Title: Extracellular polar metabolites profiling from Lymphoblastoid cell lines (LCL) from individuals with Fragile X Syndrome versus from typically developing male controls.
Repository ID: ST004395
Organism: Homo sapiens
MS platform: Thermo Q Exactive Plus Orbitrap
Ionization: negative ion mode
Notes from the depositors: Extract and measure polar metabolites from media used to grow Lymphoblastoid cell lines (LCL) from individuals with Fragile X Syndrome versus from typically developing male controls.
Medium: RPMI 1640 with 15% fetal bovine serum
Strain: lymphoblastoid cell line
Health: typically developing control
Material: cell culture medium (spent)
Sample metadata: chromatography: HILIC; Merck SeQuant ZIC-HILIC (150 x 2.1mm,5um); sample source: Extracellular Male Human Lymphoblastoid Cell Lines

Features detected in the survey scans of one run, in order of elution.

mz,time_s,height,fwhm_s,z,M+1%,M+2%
97.972,458,5.2e4,10,-,-,-
138.019,458,5.1e4,13,-,-,-
266.804,458,8.7e4,14,-,-,-
284.125,458,7.6e4,12,-,-,-
146.862,460,3.7e5,20,-,-,-
319.007,460,3.4e5,10,-,-,-
209.066,460,3.3e5,19,-,-,-
228.064,460,2.9e5,16,-,-,-
134.888,460,2.7e5,12,-,-,-
338.929,460,2.6e5,14,1,13,89
170.828,460,2.4e5,19,-,-,-
280.104,460,2.2e5,10,1,7,24
152.883,460,1.5e5,19,-,-,-
150.886,460,1.4e5,22,-,-,-
250.093,460,1.3e5,5,-,-,-
136.862,460,1.2e5,23,-,-,-
346.930,460,1.2e5,15,-,-,-
287.042,460,1.0e5,13,-,-,-
128.009,460,9.2e4,13,-,-,-
348.927,460,7.0e4,14,-,-,-
118.000,460,6.7e4,10,-,-,-
308.952,460,6.7e4,16,-,-,-
239.115,460,6.1e4,8,-,-,-
475.111,460,6.0e4,13,-,-,-
473.095,460,5.5e4,7,-,-,-
134.909,460,5.1e4,10,-,-,-
306.951,460,4.8e4,14,-,-,-
261.134,460,4.8e4,16,-,-,-
341.929,460,2.7e5,16,-,-,-
321.003,460,1.0e5,10,-,-,-
318.010,460,7.5e4,11,-,-,-
368.125,461,2.5e5,16,-,-,-
309.102,461,2.4e5,6,-,-,-
204.800,461,2.0e5,12,-,-,-
280.985,461,1.7e5,49,-,-,-
338.912,461,1.2e5,6,-,-,-
280.997,461,1.1e5,14,1,10,-
236.804,461,1.1e5,5,-,-,-
171.831,461,9.3e4,13,-,-,-
263.089,461,9.2e4,7,-,-,-
134.944,461,8.3e4,6,-,-,-
130.991,461,6.8e4,19,-,-,-
259.119,461,5.8e4,20,-,-,-
199.019,461,5.5e4,7,-,-,-
340.911,461,2.2e5,5,-,-,-
370.124,461,1.5e5,16,-,-,-
339.913,461,1.3e5,6,-,-,-
341.913,461,1.1e5,6,-,-,-
233.799,461,1.1e5,6,-,-,-
230.986,461,8.5e4,23,-,-,-
344.914,461,7.8e4,5,-,-,-
471.955,461,6.3e4,3,-,-,-
134.899,462,3.5e5,7,-,-,-
342.912,462,2.6e5,4,-,-,-
236.799,462,2.4e5,5,-,-,-
154.868,462,2.2e5,10,-,-,-
230.801,462,2.1e5,6,-,-,-
336.914,462,1.9e5,4,-,-,-
234.803,462,1.9e5,4,-,-,-
228.803,462,1.7e5,7,-,-,-
169.834,462,1.2e5,9,-,-,-
232.802,462,1.2e5,7,-,-,-
234.797,462,1.0e5,5,-,-,-
178.050,462,1.0e5,9,-,-,-
235.800,462,9.5e4,6,-,-,-
134.843,462,9.4e4,13,-,-,-
232.798,462,8.8e4,4,-,-,-
118.898,462,7.9e4,6,-,-,-
151.873,462,7.5e4,7,-,-,-
260.114,462,7.2e4,5,-,-,-
195.810,464,3.7e5,13,-,-,-
118.050,464,2.3e5,6,-,-,-
199.804,464,2.3e5,7,-,-,-
157.862,464,1.9e5,7,-,-,-
117.927,464,1.7e5,23,-,-,-
111.007,464,1.6e5,6,-,-,-
156.865,464,1.6e5,7,-,-,-
134.902,464,9.9e4,7,-,-,-
172.842,464,9.0e4,6,-,-,-
185.111,464,6.6e4,19,-,-,-
320.007,464,6.1e4,10,-,-,-
245.924,464,5.4e4,9,-,-,-
117.018,465,3.3e5,50,-,-,-
180.989,465,1.9e5,36,-,-,-
88.003,465,1.6e5,26,-,-,-
128.870,465,1.4e5,7,-,-,-
295.007,465,1.3e5,17,-,-,-
130.867,465,9.9e4,6,-,-,-
103.039,465,9.1e4,11,-,-,-
247.920,465,5.5e4,5,-,-,-
127.075,465,5.4e4,11,-,-,-
192.066,465,5.1e4,7,-,-,-
298.070,467,2.1e5,7,1,14,32
108.019,467,1.9e5,11,-,-,-
205.159,467,1.3e5,34,-,-,-
125.034,467,1.3e5,7,-,-,-
258.982,467,1.2e5,10,-,-,-
177.077,467,1.0e5,10,-,-,-
213.089,467,9.6e4,10,-,-,-
214.073,467,9.4e4,10,-,-,-
138.066,467,9.3e4,9,-,-,-
146.035,467,9.1e4,13,-,-,-
260.980,467,9.0e4,13,-,-,-
134.071,467,8.2e4,6,-,-,-
200.093,467,7.7e4,17,-,-,-
164.046,467,7.4e4,11,-,-,-
257.819,467,6.6e4,4,-,-,-
96.055,467,6.4e4,6,-,-,-
128.071,467,5.5e4,6,-,-,-
255.822,467,5.3e4,4,-,-,-
339.898,467,5.4e4,4,-,-,-
293.010,468,2.7e5,16,-,-,-
96.976,468,2.0e5,19,-,-,-
90.932,468,2.0e5,28,-,-,-
397.116,468,1.2e5,7,1,15,-
146.071,468,1.1e5,6,-,-,-
119.024,468,9.1e4,9,-,-,-
173.046,468,9.0e4,10,-,-,-
195.905,468,8.7e4,16,-,-,-
184.062,468,8.6e4,9,-,-,-
170.045,468,8.4e4,9,-,-,-
303.921,468,8.3e4,4,-,-,-
162.892,468,7.1e4,20,-,-,-
176.009,468,7.0e4,10,-,-,-
127.002,468,6.3e4,6,-,-,-
158.126,468,6.3e4,11,-,-,-
183.067,468,5.6e4,9,-,-,-
246.922,468,1.9e5,7,-,-,-
217.036,470,3.7e5,33,-,-,-
248.919,470,1.3e5,7,-,-,-
203.103,470,1.2e5,11,-,-,-
85.998,470,1.1e5,7,-,-,-
105.988,470,1.1e5,21,-,-,-
154.086,470,8.1e4,36,-,-,-
92.994,470,5.6e4,10,-,-,-
231.006,470,5.4e4,6,-,-,-
166.053,471,3.6e5,37,-,-,-
111.007,471,3.1e5,7,-,-,-
207.050,471,1.7e5,30,-,-,-
178.902,471,1.4e5,31,-,-,-
82.953,471,1.1e5,28,-,-,-
222.061,471,9.8e4,10,-,-,-
233.043,471,8.7e4,27,-,-,-
100.984,471,6.2e4,9,-,-,-
323.079,471,5.6e4,44,-,-,-
97.057,471,5.1e4,7,-,-,-
330.081,471,4.7e4,9,-,-,-
88.039,473,3.5e5,6,-,-,-
259.091,473,1.6e5,8,-,-,-
239.077,473,1.3e5,20,-,-,-
233.992,473,9.6e4,11,-,-,-
293.029,473,8.7e4,7,-,-,-
78.965,473,7.8e4,13,-,-,-
213.186,473,7.6e4,24,-,-,-
201.077,473,7.0e4,13,-,-,-
174.077,473,7.0e4,6,-,-,-
123.019,473,4.7e4,7,-,-,-
412.087,473,8.5e4,7,-,-,-
153.016,474,1.1e5,24,-,-,-
200.053,474,9.8e4,11,-,-,-
178.050,474,9.2e4,11,-,-,-
134.864,474,8.4e4,7,-,-,-
110.975,474,8.2e4,27,-,-,-
90.922,474,7.7e4,20,-,-,-
136.039,474,6.8e4,7,-,-,-
292.104,474,6.5e4,20,-,-,-
81.033,474,5.4e4,9,-,-,-
176.071,474,5.2e4,13,-,-,-
367.086,474,6.3e4,9,-,-,-
482.999,475,2.3e5,24,-,-,-
271.091,475,9.7e4,9,-,-,-
463.094,475,9.1e4,14,-,-,-
260.919,475,7.7e4,7,-,-,-
118.932,475,6.4e4,27,-,-,-
217.040,475,5.5e4,13,-,-,-
426.083,475,5.1e4,4,-,-,-
424.087,475,5.0e4,9,-,-,-
275.000,475,4.7e4,14,-,-,-
205.035,477,2.7e5,30,-,-,-
139.983,477,1.9e5,14,-,-,-
306.100,477,1.7e5,9,1,24,-
72.008,477,1.4e5,16,-,-,-
258.922,477,1.2e5,10,-,-,-
127.002,477,1.1e5,13,-,-,-
97.039,477,7.3e4,9,-,-,-
186.051,477,7.0e4,6,-,-,-
271.102,477,6.2e4,5,-,-,-
214.932,477,5.0e4,10,-,-,-
505.248,477,4.7e4,28,-,-,-
119.047,477,4.7e4,6,-,-,-
354.094,477,5.6e4,16,-,-,-
97.028,478,3.9e5,14,-,-,-
194.045,478,3.3e5,13,-,-,-
194.049,478,2.9e5,11,-,-,-
212.054,478,2.1e5,16,-,-,-
164.071,478,1.2e5,7,-,-,-
427.126,478,1.1e5,32,-,-,-
150.055,478,1.0e5,14,-,-,-
217.119,478,9.4e4,11,-,-,-
135.970,478,9.1e4,30,-,-,-
103.998,478,8.5e4,36,-,-,-
422.016,478,6.2e4,21,1,17,-
230.012,478,6.2e4,10,-,-,-
224.093,478,5.4e4,4,-,-,-
110.999,478,4.9e4,6,-,-,-
368.126,478,4.8e4,4,-,-,-
489.002,478,2.4e5,25,-,-,-
436.087,478,4.8e4,7,-,-,-
353.090,480,4.3e5,13,-,-,-
339.200,480,2.3e5,31,1,24,-
123.007,480,1.3e5,17,-,-,-
148.990,480,1.3e5,11,-,-,-
283.091,480,1.2e5,10,-,-,-
296.966,480,1.2e5,27,-,-,-
307.084,480,1.1e5,27,-,-,-
126.027,480,1.1e5,17,-,-,-
239.023,480,7.7e4,13,-,-,-
123.044,480,5.2e4,9,-,-,-
277.074,480,4.7e4,30,-,-,-
365.090,480,1.4e5,25,-,-,-
352.093,480,9.5e4,14,-,-,-
217.037,481,2.4e5,18,-,-,-
118.926,481,2.3e5,30,-,-,-
224.053,481,1.2e5,10,-,-,-
141.016,481,1.1e5,34,-,-,-
112.015,481,8.1e4,6,-,-,-
96.016,481,6.6e4,11,-,-,-
162.892,481,6.6e4,9,-,-,-
277.033,481,6.5e4,10,-,-,-
224.065,481,5.5e4,9,-,-,-
255.088,481,4.7e4,4,-,-,-
484.000,481,4.2e5,26,-,-,-
248.080,481,1.6e5,24,-,-,-
534.554,481,6.2e4,17,-,-,-
317.025,482,2.3e5,14,-,-,-
283.102,482,1.8e5,9,1,18,-
169.097,482,1.1e5,21,-,-,-
417.188,482,9.6e4,20,-,-,-
341.040,482,8.8e4,10,-,-,-
282.065,482,7.5e4,12,-,-,-
327.180,482,6.5e4,26,-,-,-
571.230,482,5.6e4,11,3,52,-
367.143,482,4.9e4,6,-,-,-
481.001,484,3.8e5,25,1,20,-
162.076,484,3.3e5,11,-,-,-
486.000,484,3.3e5,25,-,-,-
112.039,484,2.5e5,50,-,-,-
151.984,484,2.2e5,17,-,-,-
197.021,484,1.9e5,13,-,-,-
283.114,484,1.6e5,6,-,-,-
176.038,484,1.4e5,16,-,-,-
221.066,484,1.4e5,20,-,-,-
111.055,484,1.0e5,27,-,-,-
108.055,484,9.6e4,14,-,-,-
113.019,484,8.7e4,8,-,-,-
221.104,484,6.7e4,9,-,-,-
248.582,484,5.2e4,10,-,-,-
356.959,484,5.2e4,20,-,-,-
484.999,485,4.4e5,26,-,-,-
211.082,485,4.3e5,11,-,-,-
121.051,485,3.8e5,7,-,-,-
136.050,485,3.3e5,11,-,-,-
175.062,485,2.5e5,18,-,-,-
227.992,485,2.1e5,14,-,-,-
401.076,485,1.5e5,22,-,-,-
105.018,485,1.4e5,35,-,-,-
228.088,485,1.4e5,4,-,-,-
247.059,485,1.4e5,13,-,-,-
190.072,485,1.3e5,7,-,-,-
243.055,485,1.3e5,27,-,-,-
802.335,485,1.3e5,7,-,-,-
93.044,485,1.2e5,33,-,-,-
268.104,485,1.0e5,7,-,-,-
217.072,485,8.6e4,7,-,-,-
239.105,485,8.2e4,3,-,-,-
387.165,485,8.2e4,10,-,-,-
387.153,485,8.1e4,14,-,-,-
221.012,485,7.7e4,16,-,-,-
127.039,485,6.9e4,6,-,-,-
237.089,485,6.6e4,4,-,-,-
257.115,485,5.7e4,3,-,-,-
91.777,485,5.4e4,21,-,-,-
128.070,485,5.3e4,14,-,-,-
249.056,485,5.1e4,8,-,-,-
220.101,486,3.3e5,23,-,-,-
242.080,486,2.0e5,11,-,-,-
318.096,486,1.8e5,10,-,-,-
256.095,486,1.4e5,11,-,-,-
255.100,486,5.7e4,8,-,-,-
232.083,486,5.6e4,7,-,-,-
490.005,486,4.7e4,26,-,-,-
171.005,487,4.6e5,13,-,-,-
114.933,487,3.8e5,30,-,-,-
115.039,487,3.2e5,60,-,-,-
261.979,487,1.7e5,23,-,-,-
205.052,487,1.4e5,21,-,-,-
144.066,487,1.0e5,28,-,-,-
92.928,487,8.1e4,21,-,-,-
109.028,487,7.9e4,6,-,-,-
383.066,487,7.6e4,21,-,-,-
241.094,487,6.2e4,11,-,-,-
269.088,487,1.4e5,11,-,-,-
328.117,487,1.0e5,11,-,-,-
298.102,487,9.4e4,7,-,-,-
311.169,488,4.6e5,30,-,-,-
139.003,488,2.2e5,25,-,-,-
297.153,488,1.8e5,31,1,23,-
385.116,488,1.7e5,17,-,-,-
108.019,488,1.6e5,11,-,-,-
334.126,488,1.4e5,13,-,-,-
228.990,488,1.3e5,18,-,-,-
270.003,488,1.1e5,10,-,-,-
120.037,488,1.0e5,16,-,-,-
78.958,488,8.7e4,6,-,-,-
239.115,488,8.3e4,8,-,-,-
155.058,488,8.0e4,7,-,-,-
138.019,488,7.8e4,13,-,-,-
264.073,488,7.8e4,8,-,-,-
105.988,488,7.6e4,8,-,-,-
103.039,488,7.4e4,6,-,-,-
138.066,488,7.2e4,6,-,-,-
227.065,488,7.0e4,8,-,-,-
238.127,488,8.0e4,20,-,-,-
534.220,488,5.6e4,20,-,-,-
466.165,488,5.3e4,7,-,-,-
100.932,490,3.9e5,6,-,-,-
89.042,490,3.4e5,14,-,-,-
399.131,490,2.7e5,13,1,18,-
96.976,490,2.4e5,33,-,-,-
445.083,490,2.4e5,18,1,21,-
172.062,490,2.4e5,16,-,-,-
300.120,490,1.9e5,13,1,10,-
367.130,490,1.8e5,25,-,-,-
115.027,490,1.2e5,14,-,-,-
402.165,490,1.2e5,7,-,-,-
225.089,490,1.2e5,4,-,-,-
222.062,490,1.1e5,7,-,-,-
398.135,490,9.6e4,11,-,-,-
241.084,490,8.3e4,7,-,-,-
444.086,490,7.4e4,14,-,-,-
226.073,490,7.0e4,17,-,-,-
385.092,490,6.9e4,13,-,-,-
243.100,490,6.7e4,4,-,-,-
281.027,490,6.7e4,4,-,-,-
427.072,490,6.5e4,11,-,-,-
264.100,490,6.2e4,4,-,-,-
306.936,490,6.2e4,4,-,-,-
230.986,490,5.6e4,6,-,-,-
251.105,490,5.4e4,20,-,-,-
316.116,490,5.4e4,13,-,-,-
265.148,490,1.7e5,28,1,9,-
367.086,490,1.5e5,16,-,-,-
475.166,490,6.3e4,10,-,-,-
177.040,491,3.7e5,30,-,-,-
554.158,491,2.5e5,12,-,-,-
367.081,491,2.2e5,22,1,13,-
175.024,491,1.9e5,18,-,-,-
326.188,491,1.9e5,28,-,-,-
304.978,491,1.8e5,31,-,-,-
124.039,491,1.7e5,45,-,-,-
94.028,491,1.6e5,40,-,-,-
77.968,491,1.5e5,30,-,-,-
322.113,491,1.3e5,8,-,-,-
304.071,491,1.2e5,7,-,-,-
239.064,491,1.2e5,13,-,-,-
180.087,491,1.1e5,8,-,-,-
300.039,491,1.1e5,37,-,-,-
229.987,491,1.0e5,11,-,-,-
357.152,491,9.2e4,10,-,-,-
88.003,491,9.2e4,8,-,-,-
160.061,491,9.0e4,23,-,-,-
384.119,491,6.9e4,13,-,-,-
385.147,491,5.5e4,7,-,-,-
227.052,491,5.4e4,4,-,-,-
267.072,491,5.1e4,4,-,-,-
221.154,491,5.0e4,3,-,-,-
263.125,491,4.9e4,13,-,-,-
335.095,491,6.8e4,11,-,-,-
225.061,492,4.6e5,25,-,-,-
237.124,492,4.6e5,40,-,-,-
110.023,492,3.6e5,28,-,-,-
125.010,492,2.9e5,17,-,-,-
145.078,492,2.8e5,6,-,-,-
165.018,492,2.1e5,16,-,-,-
84.008,492,2.0e5,73,-,-,-
144.056,492,1.8e5,16,-,-,-
312.172,492,1.3e5,24,-,-,-
346.056,492,1.2e5,10,-,-,-
157.013,492,1.2e5,20,-,-,-
365.052,492,7.4e4,17,-,-,-
128.071,492,6.4e4,6,-,-,-
467.031,492,6.1e4,16,1,27,-
303.982,492,5.4e4,8,-,-,-
535.157,493,7.5e4,14,-,-,-
261.003,493,6.6e4,10,-,-,-
145.070,494,3.2e5,4,-,-,-
218.067,494,2.9e5,13,-,-,-
267.048,494,2.2e5,10,-,-,-
123.008,494,2.2e5,16,-,-,-
202.072,494,1.9e5,20,-,-,-
